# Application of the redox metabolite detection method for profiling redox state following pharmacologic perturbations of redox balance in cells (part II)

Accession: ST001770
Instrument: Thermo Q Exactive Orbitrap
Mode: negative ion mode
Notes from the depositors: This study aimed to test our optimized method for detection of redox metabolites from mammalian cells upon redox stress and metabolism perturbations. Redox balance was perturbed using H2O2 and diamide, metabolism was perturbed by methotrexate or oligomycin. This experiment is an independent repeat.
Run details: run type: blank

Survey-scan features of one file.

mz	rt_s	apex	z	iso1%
212.003	75	2.4e4	-	-
233.068	75	2.2e4	-	-
295.265	75	2.1e4	-	-
251.032	75	1.9e4	-	-
227.057	75	1.9e4	-	-
235.182	75	1.8e4	-	-
341.207	75	1.7e4	-	-
285.111	75	1.7e4	-	-
230.105	75	1.6e4	-	-
281.902	75	1.5e4	-	-
172.106	77	3.7e4	-	-
224.878	77	3.3e4	-	-
242.221	77	2.5e4	-	-
221.082	77	2.1e4	-	-
266.151	77	2.1e4	-	-
262.153	77	2.0e4	-	-
226.109	77	1.8e4	-	-
234.089	77	1.8e4	-	-
298.047	77	1.8e4	-	-
313.910	77	1.7e4	-	-
225.150	77	1.7e4	-	-
350.839	77	1.7e4	-	-
227.166	77	1.5e4	-	-
282.911	77	1.4e4	-	-
394.862	80	3.6e4	-	-
227.072	80	2.9e4	-	-
88.988	80	2.8e4	-	-
116.072	80	2.8e4	-	-
126.031	80	2.7e4	-	-
245.039	80	2.7e4	-	-
250.153	80	2.7e4	-	-
124.052	80	2.6e4	-	-
257.240	80	1.9e4	-	-
236.174	80	1.9e4	-	-
258.099	80	1.9e4	-	-
257.104	80	1.8e4	-	-
398.862	80	1.8e4	-	-
325.157	80	1.7e4	-	-
233.104	80	1.7e4	-	-
367.947	80	1.7e4	-	-
226.073	80	1.6e4	-	-
243.124	80	1.6e4	-	-
295.138	80	1.6e4	-	-
250.037	82	3.5e4	-	-
298.914	82	3.1e4	-	-
284.863	82	3.0e4	-	-
149.995	82	2.7e4	-	-
151.076	82	2.3e4	-	-
251.032	82	2.1e4	-	-
245.104	82	2.1e4	-	-
262.145	82	1.9e4	-	-
251.166	82	1.9e4	-	-
226.181	82	1.7e4	-	-
245.068	82	1.7e4	-	-
251.148	82	1.6e4	-	-
328.156	82	1.4e4	-	-
327.954	83	1.9e4	-	-
150.031	84	2.7e4	-	-
311.223	84	2.6e4	-	-
243.088	84	2.4e4	-	-
294.880	84	2.2e4	-	-
312.915	84	2.1e4	-	-
118.933	84	2.1e4	-	-
374.045	84	2.0e4	-	-
230.155	84	1.8e4	-	-
267.161	84	1.8e4	-	-
255.124	84	1.7e4	-	-
224.166	84	1.7e4	-	-
377.143	84	1.6e4	-	-
238.073	84	1.5e4	-	-
280.903	84	1.5e4	-	-
261.099	84	1.5e4	-	-
142.051	86	3.4e4	-	-
91.040	86	3.2e4	-	-
116.035	86	3.0e4	-	-
125.036	86	2.8e4	-	-
203.094	86	2.4e4	-	-
355.098	86	2.4e4	-	-
179.046	86	2.3e4	-	-
135.895	86	2.3e4	-	-
125.024	86	2.3e4	-	-
295.207	86	2.1e4	-	-
458.001	86	2.0e4	-	-
265.164	86	1.9e4	-	-
227.072	86	1.8e4	-	-
327.985	86	1.7e4	-	-
346.870	86	1.6e4	-	-
254.104	86	1.6e4	-	-
298.130	86	1.4e4	-	-
152.046	88	3.4e4	-	-
120.020	88	3.2e4	-	-
131.071	88	3.2e4	-	-
140.072	88	2.6e4	-	-
259.107	88	2.0e4	-	-
258.100	88	1.9e4	-	-
107.934	88	1.8e4	-	-
241.910	88	1.7e4	-	-
241.109	88	1.7e4	-	-
230.105	88	1.6e4	-	-
271.120	88	1.6e4	-	-
224.057	88	1.5e4	-	-
103.040	90	3.5e4	-	-
119.025	90	3.5e4	-	-
158.073	90	3.4e4	-	-
172.052	90	2.8e4	-	-
212.002	90	1.9e4	-	-
273.917	90	1.8e4	-	-
269.916	90	1.8e4	-	-
298.047	93	2.6e4	-	-
233.104	93	2.1e4	-	-
127.051	93	2.0e4	-	-
281.902	93	1.8e4	-	-
297.281	93	1.8e4	-	-
297.845	93	1.7e4	-	-
355.188	93	1.6e4	-	-
247.084	93	1.6e4	-	-
266.152	93	1.6e4	-	-
431.031	93	1.6e4	-	-
225.150	93	1.4e4	-	-
233.068	94	1.6e4	-	-
162.031	95	3.1e4	-	-
221.082	95	2.5e4	-	-
192.911	95	2.5e4	-	-
240.144	95	2.5e4	-	-
250.948	95	2.1e4	-	-
250.152	95	2.0e4	-	-
230.068	95	2.0e4	-	-
245.039	95	1.9e4	-	-
110.036	95	1.8e4	-	-
397.199	95	1.8e4	-	-
143.036	95	1.8e4	-	-
156.943	97	3.7e4	-	-
188.093	97	2.8e4	-	-
165.031	97	2.5e4	-	-
207.945	97	2.0e4	-	-
313.910	97	1.9e4	-	-
243.160	97	1.8e4	-	-
252.091	97	1.7e4	-	-
350.871	97	1.5e4	-	-
238.913	98	2.0e4	-	-
259.107	98	1.6e4	-	-
150.002	99	3.2e4	-	-
167.046	99	3.1e4	-	-
173.047	99	2.7e4	-	-
394.862	99	2.6e4	-	-
93.001	99	2.3e4	-	-
280.207	99	2.3e4	-	-
341.196	99	2.2e4	-	-
229.109	99	1.8e4	-	-
257.104	99	1.7e4	-	-
254.076	99	1.7e4	-	-
230.105	99	1.5e4	-	-
156.067	101	2.7e4	-	-
309.102	101	2.4e4	-	-
141.056	101	2.3e4	-	-
236.079	101	2.0e4	-	-
256.084	101	1.9e4	-	-
490.874	101	1.7e4	-	-
431.031	101	1.6e4	-	-
268.924	101	1.6e4	-	-
360.889	103	3.0e4	-	-
225.025	103	2.6e4	-	-
111.045	103	2.5e4	-	-
309.280	103	2.5e4	-	-
140.072	103	2.4e4	-	-
224.878	103	2.3e4	-	-
241.910	103	2.0e4	-	-
327.190	103	1.9e4	-	-
245.104	103	1.8e4	-	-
433.028	103	1.8e4	-	-
365.177	103	1.6e4	-	-
379.007	106	3.6e4	-	-
190.062	106	3.2e4	-	-
245.039	106	3.1e4	-	-
227.072	106	2.6e4	-	-
422.997	106	2.6e4	-	-
203.057	106	2.6e4	-	-
398.022	106	2.5e4	-	-
403.265	106	2.4e4	-	-
423.223	106	2.2e4	-	-
251.165	106	2.2e4	-	-
505.208	106	2.1e4	-	-
241.109	106	2.0e4	-	-
282.948	106	2.0e4	-	-
100.040	106	2.0e4	-	-
270.099	106	2.0e4	-	-
240.089	106	1.9e4	-	-
226.018	106	1.8e4	-	-
314.079	106	1.7e4	-	-
255.088	106	1.7e4	-	-
262.153	106	1.7e4	-	-
386.183	106	1.6e4	-	-
295.207	106	1.6e4	-	-
180.989	108	3.4e4	-	-
146.025	108	3.3e4	-	-
114.056	108	3.2e4	-	-
298.247	108	3.0e4	-	-
126.945	108	2.8e4	-	-
204.078	108	2.8e4	-	-
116.080	108	2.6e4	-	-
